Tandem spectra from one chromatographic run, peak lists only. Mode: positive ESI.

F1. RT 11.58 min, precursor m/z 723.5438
  115.0723=109
  117.0915=341
  137.1098=92
  158.1257=84
  175.0843=66
  175.1320=236
  176.1331=105
  184.0668=202
  224.1689=79
  233.1758=292
  273.1904=90
  291.2203=71
  299.7305=77
  300.2326=141
  309.2267=73
  327.7451=64
  328.7508=133
  330.2292=82
  366.2796=64
  551.4876=71
  563.3745=77
  605.5334=116
  606.5509=180
  607.5697=84
  663.4495=103
  685.4351=999
  686.4413=309
  706.5119=112
  715.0308=230
  715.5367=223
  716.0239=148
  718.0106=81
  720.6184=96
  721.4954=152
  721.5731=201
  721.6339=101

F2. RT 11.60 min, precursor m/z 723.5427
  79.0684=136
  115.0746=224
  117.0908=927
  135.1280=102
  149.0568=96
  155.0077=88
  171.0141=131
  175.1318=411
  185.0760=91
  215.1413=93
  224.1578=118
  233.1427=96
  233.1739=460
  265.2528=144
  270.1990=91
  282.2857=96
  291.2141=142
  337.1006=96
  342.3105=112
  419.2270=91
  495.2665=163
  551.3248=115
  605.3871=96
  606.5418=184
  663.4589=158
  675.5782=102
  685.4398=999
  686.4337=612
  715.0280=150
  716.0325=211
  717.0052=104
  718.5180=104
  720.6006=168
  721.5087=176
  721.5790=318
  723.5479=895

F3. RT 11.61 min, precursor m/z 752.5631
  87.0510=27
  117.0893=425
  118.0943=33
  159.1348=39
  175.1327=160
  184.0733=195
  204.1542=56
  215.1380=26
  233.1740=179
  270.7081=45
  273.1931=31
  291.2123=72
  299.7242=34
  300.2290=70
  302.2131=40
  328.7460=46
  349.2572=32
  357.7733=39
  361.2746=50
  386.7830=34
  407.2855=34
  577.5182=33
  578.5201=41
  607.5496=50
  617.5833=29
  744.0455=227
  744.5533=270
  745.0443=103
  746.4602=28
  746.5242=73
  748.6181=72
  749.5616=34
  749.6207=124
  750.5352=29
  750.6025=63
  752.5665=999

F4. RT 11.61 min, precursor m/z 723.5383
  87.0424=108
  99.0785=151
  101.1011=78
  115.0823=106
  116.0630=64
  117.0929=460
  175.1293=195
  184.0717=293
  233.1782=165
  291.2221=142
  299.7303=132
  308.7330=95
  331.2240=91
  349.2773=76
  357.7683=148
  378.7574=79
  399.3376=91
  445.2806=64
  495.2672=106
  552.3300=70
  579.5237=108
  605.5411=146
  606.5588=89
  641.3547=72
  663.4545=119
  685.4414=999
  686.4309=295
  714.5099=68
  715.0259=193
  715.5251=123
  719.5760=72
  720.5656=168
  721.5025=216
  721.5867=195
  721.6470=97
  722.0182=91

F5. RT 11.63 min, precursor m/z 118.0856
  116.9739=66
  117.0532=150
  118.0858=999

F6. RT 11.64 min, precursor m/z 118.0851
  90.0555=110
  118.0880=999

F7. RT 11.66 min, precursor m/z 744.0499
  101.0960=79
  115.0741=73
  117.0897=684
  157.1199=69
  159.1409=69
  165.1645=46
  175.1299=292
  184.0724=351
  233.1755=136
  242.1921=57
  262.2090=67
  270.7088=77
  271.2273=62
  291.2153=80
  299.7233=49
  308.2905=86
  310.3112=72
  311.3136=67
  313.2672=54
  329.2457=73
  339.2886=109
  340.2809=49
  349.2557=70
  357.2661=53
  401.3548=60
  407.2996=63
  445.3452=53
  601.5206=64
  602.5273=47
  603.5433=82
  604.5355=69
  605.5500=999
  606.5525=395
  607.5563=94
  740.6110=69
  744.0538=107

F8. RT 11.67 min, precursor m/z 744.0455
  99.0822=95
  108.0845=71
  115.0743=96
  117.0894=440
  118.0922=145
  175.1310=680
  176.1373=71
  184.0727=411
  204.1523=87
  233.1720=235
  262.1915=77
  265.2522=173
  270.7081=328
  271.2078=93
  291.2158=291
  299.7249=98
  309.2876=96
  310.3111=276
  331.2052=79
  339.2567=77
  339.2892=202
  349.2543=120
  357.7731=159
  358.2740=72
  384.3239=77
  401.3597=76
  407.2974=101
  465.3409=101
  502.8698=84
  603.5322=139
  605.5551=999
  606.5535=574
  657.4865=88
  740.6595=106
  741.5273=85
  744.0558=147

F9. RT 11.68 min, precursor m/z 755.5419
  87.0436=45
  101.0960=39
  115.0757=37
  117.0892=436
  137.1071=55
  157.1033=38
  157.1240=51
  175.1319=426
  176.1387=67
  215.1491=45
  233.1740=229
  270.7112=52
  291.2185=71
  299.7362=91
  302.2056=36
  309.2358=37
  328.7499=48
  331.2247=41
  337.7456=45
  357.7710=45
  407.2982=75
  447.3106=47
  465.3390=58
  502.8745=34
  563.3698=45
  617.5867=36
  744.0502=316
  744.5407=193
  745.0472=44
  746.5263=41
  747.0314=72
  747.5304=38
  752.5622=999
  753.0619=703
  753.5674=457
  755.5402=571

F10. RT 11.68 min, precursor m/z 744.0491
  101.0948=91
  115.0760=116
  117.0908=234
  158.1252=48
  175.1353=185
  184.0719=342
  186.1247=125
  206.1464=48
  215.1408=46
  233.1779=274
  243.9392=46
  262.1960=55
  265.2580=76
  271.2127=64
  291.0948=50
  291.2120=139
  293.2125=46
  299.7228=90
  308.2953=146
  309.2997=70
  320.2605=47
  328.7554=78
  339.2936=151
  341.3066=61
  349.2564=47
  358.2802=48
  387.2484=52
  425.3004=53
  603.5355=104
  604.6176=48
  605.5494=999
  606.5512=313
  607.5508=66
  685.4546=44
  740.6019=44
  740.6611=59

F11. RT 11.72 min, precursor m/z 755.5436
  101.0969=85
  108.0841=84
  117.0907=342
  157.1220=44
  175.1318=300
  176.1405=43
  215.1527=41
  233.1734=221
  244.1676=43
  270.7081=81
  291.2166=95
  299.7300=128
  308.7360=88
  328.7500=60
  331.2260=42
  331.7271=44
  386.7920=56
  387.8004=50
  389.2532=60
  407.2995=43
  415.8076=55
  442.3394=47
  447.2925=75
  502.8848=47
  744.0479=240
  744.5537=216
  745.0499=54
  745.5424=51
  746.5413=42
  747.0231=52
  747.5214=48
  752.5631=999
  752.6340=51
  753.0623=880
  753.5669=628
  755.5430=421

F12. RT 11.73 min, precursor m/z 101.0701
  100.0738=114
  100.5094=133
  101.0697=999

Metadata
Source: Homo sapiens
Acquired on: maXis
Extract: ethyl acetate and methanol
Method: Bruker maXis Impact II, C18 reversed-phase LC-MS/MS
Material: sputum
Clinical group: cystic fibrosis
Project: Longitudinal CF Sputum Samples
